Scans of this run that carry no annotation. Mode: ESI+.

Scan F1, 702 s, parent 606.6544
606.652 999
604.649 73
591.660 19
590.661 73
567.500 16
479.370 21
357.397 24
356.377 44
354.369 63
352.389 100
341.390 17
340.396 54
338.379 50
324.348 58
323.327 85
311.274 17
300.325 30
298.348 21
298.297 18
297.335 27
296.329 165
286.281 16
284.326 49
283.314 18
282.306 18
268.274 36
267.263 61
266.293 21
133.110 22
127.096 17

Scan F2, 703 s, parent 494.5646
494.564 999
492.562 63
492.517 83
429.268 57
422.307 66
370.367 90
300.322 173
296.329 117
282.320 85
272.293 63
268.291 75
244.270 54
240.266 111
230.245 60
225.108 62
169.166 96
165.057 59
105.078 69

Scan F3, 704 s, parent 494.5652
494.564 999
492.533 64
476.496 49
382.374 49
340.388 69
309.818 71
301.337 53
300.327 212
296.330 47
282.311 135
270.326 66
242.281 127
219.031 46
209.079 55

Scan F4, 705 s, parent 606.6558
606.657 999
604.642 59
591.652 33
590.640 31
588.632 18
547.093 18
395.177 18
357.387 18
356.386 24
353.391 22
352.394 80
352.357 28
341.389 17
340.399 28
333.164 20
328.369 29
324.333 19
323.329 110
312.296 21
310.351 27
300.327 43
297.337 17
296.331 135
284.331 32
282.324 24
272.306 21
272.260 20
270.296 22
268.278 22
267.266 102
267.227 19
126.972 23
109.105 29

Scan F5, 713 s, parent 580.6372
580.634 999
578.739 53
578.644 926
578.501 53
565.531 53
562.627 117
538.554 54
463.241 56
386.442 54
368.389 58
353.395 67
352.388 147
339.390 61
338.371 90
336.193 54
325.373 118
324.365 161
323.336 75
323.315 70
301.334 140
300.325 839
300.275 124
299.312 95
297.332 155
296.331 310
296.292 72
295.296 147
285.346 60
284.333 126
282.273 85
268.303 135
267.265 161
263.114 53
128.157 60

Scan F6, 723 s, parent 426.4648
426.466 256
424.483 584
357.390 222
356.387 890
356.327 30
341.389 37
340.387 89
339.382 249
338.377 999
310.349 36
301.332 68
300.323 259
296.329 41
282.318 33
273.298 159
272.294 797
256.299 31
254.286 72
226.255 36
212.237 74
198.224 33
184.212 36
170.192 48
156.174 50
128.146 48

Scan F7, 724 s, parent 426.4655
426.469 167
424.486 461
382.442 44
357.391 160
356.388 699
340.387 150
339.381 230
338.378 999
324.361 65
301.325 40
300.326 228
296.331 31
282.312 37
273.296 98
272.294 507
268.299 39
240.267 38
226.254 57
198.225 51
156.180 41
114.132 31
100.116 38

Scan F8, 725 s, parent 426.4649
426.469 115
424.487 526
382.442 35
357.393 145
356.388 711
341.391 37
340.387 98
339.381 242
338.375 999
310.343 40
300.322 129
284.336 43
282.319 53
273.297 43
272.295 303
254.282 40
212.238 39

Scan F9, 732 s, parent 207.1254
205.061 152
204.055 48
178.100 82
176.079 62
170.086 58
166.099 194
166.077 58
165.114 390
164.123 124
164.095 148
159.092 53
151.073 49
150.070 53
149.091 80
148.090 999
147.083 91
146.071 52
137.094 59
126.077 57
125.091 110
124.090 267
123.068 52
123.035 66
115.062 58
108.052 114
107.065 48

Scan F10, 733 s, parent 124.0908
124.091 999
122.100 72
110.084 26
107.065 165
99.086 33

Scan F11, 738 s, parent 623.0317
623.031 999
559.023 45
558.016 390
541.011 154
540.008 978
494.006 49
478.989 40
477.990 379
475.991 258
457.989 80
456.990 40
455.989 183
415.971 179
414.962 35
413.977 155
393.967 293
391.977 38
373.965 41
371.969 63
353.954 63
351.959 97
331.955 98
329.959 54
309.953 41
291.938 45
290.928 63
289.943 69
274.931 48
269.937 51
245.936 38
226.951 90
216.926 38
204.976 41

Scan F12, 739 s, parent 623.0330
623.032 860
559.021 36
558.014 273
541.009 111
540.007 999
478.989 48
477.990 387
476.995 35
475.993 184
457.987 66
455.987 223
416.958 44
415.973 171
413.973 170
411.983 40
395.966 57
394.971 43
393.967 278
373.962 47
353.951 58
352.938 35
351.957 72
349.962 35
333.947 52
331.952 132
291.937 40
289.941 64
287.952 50
285.954 44
269.938 52
267.940 38
204.973 45
125.996 46

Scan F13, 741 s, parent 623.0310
623.033 862
558.017 301
541.008 99
540.004 999
478.990 31
477.989 365
475.993 215
457.985 77
455.987 164
415.976 96
413.976 98
395.966 43
393.970 159
373.963 37
371.967 31
354.940 35
353.952 41
351.960 97
333.947 48
331.951 86
329.957 47
311.947 30
309.950 32
291.940 30
290.929 33
289.943 85
287.949 43
269.937 34
267.941 32
204.979 35
125.996 32

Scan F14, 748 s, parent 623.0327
623.032 956
559.016 39
558.017 374
541.009 117
540.007 999
478.987 40
477.989 365
475.994 208
457.983 55
455.986 168
415.971 137
413.976 150
395.967 44
393.969 218
373.965 51
353.953 45
351.959 74
333.950 40
331.953 98
329.958 38
291.940 45
290.926 50
289.943 61
287.948 39
269.935 46

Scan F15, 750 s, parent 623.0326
623.032 927
559.020 46
558.016 338
541.009 92
540.007 999
478.989 46
477.989 403
475.993 229
457.983 60
455.986 196
415.972 126
413.976 154
395.968 44
393.969 218
391.975 39
373.965 51
353.953 54
351.958 79
333.949 42
331.952 106
291.938 42
290.927 46
289.944 69
125.996 43

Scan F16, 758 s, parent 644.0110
644.012 999
639.951 76
638.986 71
623.014 77
622.032 115
603.047 68
602.018 315
582.021 82
547.713 66
543.771 63
542.573 56
528.727 69
512.695 73
502.075 50
493.104 55
491.141 58
475.997 76
465.199 53
454.199 52
406.832 50
380.897 61
371.958 64
370.999 48
344.872 67
334.863 68
311.026 48
300.922 50
288.963 60
276.008 67
250.945 85
205.968 73
188.952 56
187.039 48
171.120 56
140.125 65
123.116 63

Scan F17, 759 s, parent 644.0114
644.011 999
641.028 49
622.045 115
602.025 540
586.073 51
582.015 50
578.333 53
540.005 67
524.668 45
509.214 48
508.866 43
500.753 53
498.025 47
492.418 48
491.789 44
457.172 61
431.788 49
415.884 54
406.841 62
400.830 54
396.953 53
382.327 44
354.202 45
353.975 44
304.914 61
284.928 45
281.046 43
254.900 50
220.934 65

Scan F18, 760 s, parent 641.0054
641.009 136
638.974 95
623.011 102
622.029 138
603.034 179
602.948 97
602.026 999
552.370 127
540.013 120
525.276 113
503.773 107
474.167 123
382.974 120
373.256 114
339.005 95
266.900 166
250.946 109

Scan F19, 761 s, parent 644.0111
644.014 999
642.249 60
622.016 126
621.943 55
603.015 58
602.023 544
590.968 64
583.004 64
582.025 104
573.070 53
570.611 74
557.338 55
554.805 55
552.730 55
540.022 67
538.986 62
522.009 93
518.039 68
518.002 80
499.687 80
490.014 59
472.914 73
455.984 115
453.177 65
451.968 54
451.711 105
438.014 102
410.028 59
396.845 63
373.800 60
324.178 62
312.021 77
292.928 71
266.910 73
250.935 55
246.041 57

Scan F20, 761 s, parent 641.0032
637.967 119
622.040 252
604.015 90
603.030 188
602.024 999
583.017 108
582.013 125
575.273 70
572.939 70
561.993 65
556.689 95
554.596 66
546.367 65
542.298 97
539.995 91
534.696 72
523.625 67
513.801 67
510.696 66
506.785 129
498.892 84
488.267 96
486.952 64
448.750 79
407.744 69
393.963 77
371.963 100
366.856 73
323.920 67
322.020 64
290.925 71
254.925 97
250.935 95
130.990 69

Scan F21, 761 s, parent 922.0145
922.015 999
913.614 52
797.379 50
790.942 45
753.551 49
736.932 69
723.980 51
723.918 59
705.970 168
680.745 45
674.220 61
655.641 51
624.013 55
623.015 46
622.035 171
578.799 58
572.327 46
533.807 51
517.360 59
331.934 46
311.976 49
301.138 72
286.882 51
284.924 54
264.929 47
258.880 68
204.878 56

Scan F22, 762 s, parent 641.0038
637.967 137
622.020 82
619.075 74
605.028 130
603.019 177
602.025 999
580.673 74
568.145 74
562.013 97
541.008 74
540.870 79
540.002 144
533.861 78
525.959 88
518.007 103
500.225 83
414.094 77
401.843 82
307.001 77
250.938 110
248.904 78
204.973 134
194.953 96

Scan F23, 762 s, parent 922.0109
922.010 999
865.855 50
807.821 39
782.556 48
782.244 41
740.497 40
672.407 39
657.983 39
644.043 45
622.034 181
556.708 51
517.948 40
489.527 45
310.925 39
285.940 40
248.902 47
163.059 43

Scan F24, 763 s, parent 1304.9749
1304.970 252
1115.478 52
1047.241 55
909.418 73
892.893 55
882.743 59
872.223 57
750.524 54
747.996 55
736.910 67
726.284 64
711.940 146
705.979 183
704.953 93
703.963 618
702.966 122
701.964 999
685.935 70
684.257 71
683.948 270
626.688 70
622.031 584
621.948 68
613.121 54
602.012 53

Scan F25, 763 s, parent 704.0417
685.961 85
685.910 54
659.969 54
644.978 75
644.008 999
623.172 47
622.032 184
607.035 58
604.938 64
603.017 58
602.022 267
591.193 68
589.197 52
545.222 58
543.002 52
509.953 62
502.120 52
490.787 67
445.546 57
413.749 60
396.759 59
372.894 57
354.897 52
288.963 93
275.026 47
266.898 68
265.035 46
214.926 69
206.924 50
161.096 53

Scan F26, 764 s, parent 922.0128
922.012 999
798.974 50
786.032 39
774.761 46
766.332 40
705.980 62
704.719 40
623.034 134
622.031 383
608.737 40
560.869 44
308.970 36
302.139 44
301.062 40
278.902 46
268.904 62
265.121 41
250.942 52
230.881 38

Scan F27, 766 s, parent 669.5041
651.473 42
650.988 42
649.984 41
641.507 70
624.024 54
623.030 231
622.026 999
618.967 62
606.980 41
603.028 76
602.022 295
601.969 47
587.687 44
582.018 97
572.397 41
562.027 42
541.006 47
539.994 99
380.888 52
331.207 63
284.927 108
266.907 72
232.898 44
135.084 61

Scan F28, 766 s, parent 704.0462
685.974 91
684.926 63
659.961 75
645.008 118
644.013 999
629.908 51
623.048 67
622.030 267
602.025 298
595.692 70
561.995 68
536.867 51
530.472 50
519.337 54
493.832 53
480.749 55
478.011 56
429.038 69
367.189 69
330.825 65
318.967 61
250.949 64

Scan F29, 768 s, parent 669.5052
658.008 43
640.994 73
637.974 43
624.056 100
623.037 182
622.027 999
604.035 47
603.022 70
602.022 365
582.009 73
566.706 51
562.033 56
540.994 101
540.011 182
523.125 47
520.003 44
518.999 42
517.999 53
501.741 42
459.991 43
442.390 46
411.983 47
402.702 47
393.973 46
351.967 64
350.849 49
331.954 58
329.945 54
291.947 43
266.907 43
248.949 43
244.925 76
224.931 51
188.009 79
107.086 47

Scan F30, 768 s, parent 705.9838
705.985 409
685.975 73
676.656 48
666.007 63
646.024 49
645.016 157
644.009 999
643.934 56
622.036 172
602.029 182
584.727 50
562.009 56
522.916 53
500.722 48
476.824 50
475.230 70
454.723 56
388.918 56
338.985 63
188.991 61
188.954 77

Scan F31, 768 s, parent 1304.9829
1304.984 317
1247.183 56
1219.190 55
1151.436 70
1140.042 74
1123.661 67
924.741 72
833.154 66
825.666 79
809.736 74
781.637 121
736.027 76
711.967 138
704.999 87
704.956 87
703.956 452
702.958 194
701.964 999
683.971 131
683.940 60
634.813 75
623.039 76
622.080 108
622.025 440
621.955 74

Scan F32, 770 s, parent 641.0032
641.003 168
622.035 67
621.964 33
603.030 174
602.025 999
583.032 40
582.012 60
542.000 33
540.012 47
538.012 44
518.005 30
512.753 36
500.003 48
455.987 73
350.948 39
250.932 46
105.007 35

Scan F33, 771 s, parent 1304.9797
1175.227 53
1147.038 54
1108.058 63
1079.895 54
856.413 60
798.609 64
729.936 59
724.000 57
711.964 156
704.960 65
703.961 296
702.971 64
701.960 999
685.944 116
684.536 56
683.940 406
644.003 117
636.784 59
622.025 417
416.960 62
304.901 55

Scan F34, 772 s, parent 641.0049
641.009 112
631.009 37
622.735 37
622.039 84
605.031 36
603.040 90
602.024 999
601.959 39
600.311 36
596.052 35
591.045 39
582.020 69
562.986 43
561.959 34
549.546 49
540.002 122
536.473 38
518.001 51
517.751 38
455.985 36
413.990 48
401.003 35
394.955 51
332.991 73
289.929 34

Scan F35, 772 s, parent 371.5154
338.401 631
327.990 801
317.997 782
313.945 669
310.988 631
309.985 613
289.985 980
275.834 650
272.318 961
270.978 999
193.058 613
177.079 659
137.995 641

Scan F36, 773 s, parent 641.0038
641.000 231
637.981 73
630.972 36
622.021 79
610.711 41
603.029 176
602.023 999
583.014 31
582.021 80
581.977 54
579.396 39
562.019 42
551.317 32
542.012 84
539.995 46
525.742 32
524.867 34
503.993 38
476.763 32
465.971 36
432.961 34
429.916 44
339.017 43
229.962 36
191.958 36
167.956 31

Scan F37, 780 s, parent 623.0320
623.032 922
559.019 39
558.016 324
541.007 114
540.005 999
478.983 37
477.989 372
475.992 215
457.983 71
455.987 183
415.973 137
413.977 135
395.966 40
393.970 232
373.963 41
353.955 51
351.960 90
333.949 43
331.953 116
329.957 40
311.948 34
291.939 44
290.928 49
289.943 54
287.947 46
269.939 38

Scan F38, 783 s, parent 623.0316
623.032 879
559.021 44
558.015 318
541.008 108
540.005 999
478.986 44
477.988 385
475.992 227
457.981 72
455.987 213
415.973 149
413.977 152
411.980 34
395.968 38
393.969 230
373.962 42
353.954 51
351.959 81
333.950 45
331.953 134
329.958 42
291.939 40
290.927 38
289.943 77
287.948 47
269.936 39
125.995 34

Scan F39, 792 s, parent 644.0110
644.007 999
639.980 103
637.983 71
637.856 55
623.031 43
620.978 63
619.978 52
604.009 65
603.026 239
602.027 398
584.026 56
582.019 75
562.015 74
542.008 45
518.010 101
499.993 62
478.982 45
394.970 43
373.957 47
334.930 45
270.912 49
252.918 58
228.977 66

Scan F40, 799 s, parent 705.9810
705.986 374
685.982 188
678.005 89
646.029 64
645.018 206
644.008 999
643.925 86
617.979 81
603.036 98
602.024 477
573.123 61
561.936 60
517.985 54
477.979 55
445.869 54
391.976 58

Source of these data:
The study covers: Trachymyrmex septentrionalis, Trichoderma sp. JKS1884
Mass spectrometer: maXis
Treatment: Trichoderma sp. JKS1884
Material: fungus garden
Extract: dichloromethane:methanol 2:1
Time: day 4
Data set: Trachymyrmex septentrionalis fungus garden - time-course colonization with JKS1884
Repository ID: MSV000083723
